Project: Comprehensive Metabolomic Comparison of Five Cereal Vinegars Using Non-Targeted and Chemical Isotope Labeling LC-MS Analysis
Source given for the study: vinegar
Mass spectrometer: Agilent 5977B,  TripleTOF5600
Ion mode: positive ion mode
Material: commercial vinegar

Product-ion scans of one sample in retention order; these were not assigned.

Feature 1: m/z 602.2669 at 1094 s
70.0657 (9%) 86.0985 (8%) 168.0673 (5%) 265.0663 (100%) 376.2137 (8%) 378.1834 (16%) 399.1495 (8%)

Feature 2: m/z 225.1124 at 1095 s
95.0813 (5%) 151.0257 (7%) 164.9672 (9%) 166.9759 (7%) 166.9876 (7%) 177.9716 (10%) 190.9867 (10%) 191.0033 (7%) 191.0198 (10%) 191.9914 (7%) 192.9977 (100%) 209.0129 (5%) 209.0333 (71%)

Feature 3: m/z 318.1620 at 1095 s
56.9700 (6%) 105.0673 (11%) 121.0700 (12%) 170.0886 (10%) 195.0863 (31%) 195.0971 (7%) 200.0975 (8%) 214.0915 (12%) 222.0957 (12%) 236.1078 (8%) 236.1187 (49%) 236.1297 (12%) 237.1270 (100%) 272.1597 (4%)

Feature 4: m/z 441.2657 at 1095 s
70.0631 (13%) 167.0599 (30%) 180.0732 (20%) 217.0389 (45%) 217.1606 (34%) 273.1746 (25%) 310.1358 (13%) 351.2007 (100%) 351.2317 (57%)

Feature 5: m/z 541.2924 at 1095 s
323.1282 (2%) 479.3116 (8%) 495.2620 (2%) 541.2935 (100%)

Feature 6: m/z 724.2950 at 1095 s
211.0412 (4%) 239.0310 (7%) 239.0442 (13%) 245.1157 (100%) 256.0710 (90%) 322.0851 (11%) 339.1047 (21%) 339.1169 (20%) 358.1895 (9%) 367.0856 (21%) 367.1059 (94%) 480.1907 (76%) 706.3061 (8%) 724.2959 (17%)

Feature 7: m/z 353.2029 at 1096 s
135.0997 (5%) 148.0745 (8%) 157.1019 (8%) 205.0638 (9%) 207.0298 (12%) 335.1420 (35%) 353.2078 (100%)

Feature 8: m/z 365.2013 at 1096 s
105.0737 (4%) 137.0629 (2%) 264.1237 (5%) 268.1529 (22%) 347.1555 (5%) 365.2009 (100%)

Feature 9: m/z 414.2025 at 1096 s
150.0683 (10%) 165.0977 (6%) 177.1031 (9%) 178.0653 (8%) 205.1018 (12%) 324.1644 (6%) 350.1807 (7%) 370.1760 (100%) 414.1996 (34%)

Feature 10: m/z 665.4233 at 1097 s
72.0823 (4%) 86.0985 (6%) 181.0982 (8%) 185.1747 (5%) 199.1780 (6%) 209.0915 (6%) 280.1732 (22%) 308.1658 (12%) 326.2403 (5%) 393.2363 (52%) 393.2643 (10%) 421.2419 (72%) 506.3156 (10%) 506.3466 (9%) 534.3199 (100%) 665.4178 (14%)

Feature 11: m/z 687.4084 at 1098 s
348.1364 (16%) 348.1512 (27%) 431.0919 (9%) 432.1005 (18%) 442.2702 (5%) 443.2056 (5%) 461.2302 (38%) 461.2463 (14%) 483.1575 (14%) 528.3206 (40%) 556.3197 (16%) 574.3224 (100%)

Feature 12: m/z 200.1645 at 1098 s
55.0542 (8%) 55.0605 (8%) 55.9337 (17%) 55.9391 (38%) 70.0672 (9%) 71.9319 (81%) 72.9392 (100%) 82.0602 (20%) 84.0777 (82%) 126.0859 (50%) 128.9473 (70%) 156.0981 (56%)

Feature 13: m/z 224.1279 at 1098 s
74.0481 (5%) 115.0025 (4%) 119.9954 (5%) 134.0101 (16%) 141.9403 (6%) 161.9529 (12%) 163.9782 (5%) 165.9818 (7%) 168.0663 (5%) 191.0010 (20%) 192.0030 (64%) 207.0283 (5%) 208.0313 (100%)

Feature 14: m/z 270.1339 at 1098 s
77.0380 (6%) 91.0553 (5%) 136.0743 (5%) 140.0713 (8%) 152.0249 (5%) 152.0360 (13%) 153.0364 (10%) 154.0467 (9%) 154.0629 (4%) 156.0663 (73%) 167.0563 (7%) 168.0632 (71%) 170.0914 (5%) 182.0812 (46%) 224.1269 (100%)

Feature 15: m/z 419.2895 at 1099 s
57.0746 (20%) 71.0916 (47%) 85.1037 (20%) 105.0678 (20%) 121.0272 (10%) 149.0233 (100%) 167.0362 (31%) 167.0617 (6%) 169.1018 (6%) 173.0583 (23%) 180.0705 (17%) 276.0746 (14%) 330.0884 (8%) 330.1076 (16%) 336.2798 (40%) 343.1140 (24%) 383.1269 (8%) 383.1435 (34%) 383.1601 (51%) 401.2247 (17%) 401.2910 (61%)

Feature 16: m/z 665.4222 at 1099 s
70.0650 (4%) 72.0838 (12%) 181.0927 (9%) 185.1561 (5%) 209.0807 (6%) 245.1862 (12%) 280.1588 (34%) 393.2422 (38%) 393.2667 (27%) 421.2248 (28%) 421.2482 (74%) 506.3176 (17%) 506.3425 (6%) 534.3224 (100%) 577.2080 (6%) 665.4192 (33%)

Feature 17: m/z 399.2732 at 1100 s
70.0654 (1%) 127.0496 (2%) 237.0811 (3%) 240.1199 (1%) 381.2910 (3%) 399.2756 (100%)

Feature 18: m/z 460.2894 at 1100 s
84.0414 (4%) 84.0492 (4%) 102.0578 (14%) 130.0490 (38%) 148.0580 (35%) 150.0863 (12%) 277.2096 (63%) 277.2195 (8%) 295.2214 (49%) 406.2539 (29%) 442.2747 (100%) 460.2953 (46%)

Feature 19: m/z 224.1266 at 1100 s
67.9350 (5%) 118.9963 (8%) 126.0502 (4%) 133.0108 (4%) 134.0168 (4%) 137.9591 (7%) 156.0628 (11%) 160.9505 (6%) 161.9520 (5%) 165.9834 (11%) 191.9981 (54%) 192.0121 (10%) 208.0338 (100%)

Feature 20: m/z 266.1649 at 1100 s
128.0588 (4%) 129.0673 (9%) 139.0570 (6%) 140.0506 (5%) 154.0583 (5%) 154.0728 (6%) 156.0751 (5%) 164.0700 (5%) 166.0639 (22%) 167.0731 (7%) 180.0724 (4%) 181.0724 (31%) 182.0812 (14%) 183.0913 (12%) 193.0744 (8%) 222.0981 (19%) 222.1065 (6%) 223.1080 (14%) 235.1024 (5%) 249.1219 (5%) 249.1364 (16%) 266.1687 (100%)

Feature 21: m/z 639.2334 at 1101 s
383.1245 (29%) 427.1399 (61%) 441.1614 (100%) 442.1541 (46%) 442.1698 (46%)

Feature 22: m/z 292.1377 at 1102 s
55.9410 (6%) 71.0508 (15%) 77.0361 (12%) 79.0529 (8%) 91.0526 (9%) 93.0759 (13%) 99.0447 (37%) 103.0525 (21%) 120.0828 (61%) 121.0648 (100%) 124.0744 (26%) 194.1102 (16%) 200.1116 (11%) 244.1333 (54%)

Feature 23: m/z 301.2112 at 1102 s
72.0829 (54%) 79.0536 (14%) 84.9612 (5%) 86.0979 (100%) 114.0902 (28%) 127.0096 (12%) 130.0820 (24%) 133.0971 (6%) 150.9304 (6%) 160.1304 (27%) 283.1067 (35%)

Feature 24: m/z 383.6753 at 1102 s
70.0619 (5%) 103.0533 (6%) 120.0808 (89%) 151.0139 (6%) 164.0379 (12%) 195.0552 (17%) 224.0377 (13%) 252.0619 (5%) 267.1427 (15%) 278.0385 (38%) 295.0832 (15%) 301.1383 (16%) 310.1390 (21%) 363.1359 (11%) 383.6742 (100%)

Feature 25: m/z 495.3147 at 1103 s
69.0738 (15%) 95.0883 (6%) 109.0278 (19%) 175.0739 (8%) 261.2133 (49%) 279.2057 (10%) 279.2246 (45%) 279.2401 (80%) 297.2423 (21%) 297.2570 (10%) 335.2054 (33%) 405.2929 (12%) 423.1777 (37%) 432.1959 (100%) 441.2870 (25%)

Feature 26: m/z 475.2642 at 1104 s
229.1489 (22%) 230.1541 (22%) 258.1704 (23%) 299.1909 (100%) 317.1189 (26%)

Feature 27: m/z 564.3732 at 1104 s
186.1498 (3%) 233.0664 (2%) 316.3040 (2%) 334.2991 (23%) 352.3057 (5%) 352.3275 (16%) 370.3216 (5%) 370.3400 (4%) 510.3312 (3%) 528.3672 (7%) 546.2040 (3%) 546.3535 (15%) 546.3790 (10%) 564.3710 (100%)

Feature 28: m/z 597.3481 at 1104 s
151.1073 (7%) 261.2145 (19%) 279.2423 (39%) 297.2437 (40%) 313.1206 (10%) 325.1891 (11%) 477.3033 (13%) 597.3406 (100%)

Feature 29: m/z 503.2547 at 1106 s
247.1410 (5%) 291.1744 (14%) 317.1777 (4%) 335.1884 (40%) 353.1970 (54%) 371.2139 (62%) 457.2024 (10%) 485.2442 (3%) 503.2558 (100%)

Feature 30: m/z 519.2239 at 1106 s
147.0609 (17%) 265.0223 (8%) 281.0338 (8%) 281.0555 (30%) 351.1637 (6%) 353.1645 (9%) 369.1678 (36%) 369.1914 (18%) 387.1584 (14%) 387.1827 (100%) 401.1709 (12%) 459.1554 (10%) 459.2053 (7%) 519.2217 (86%)
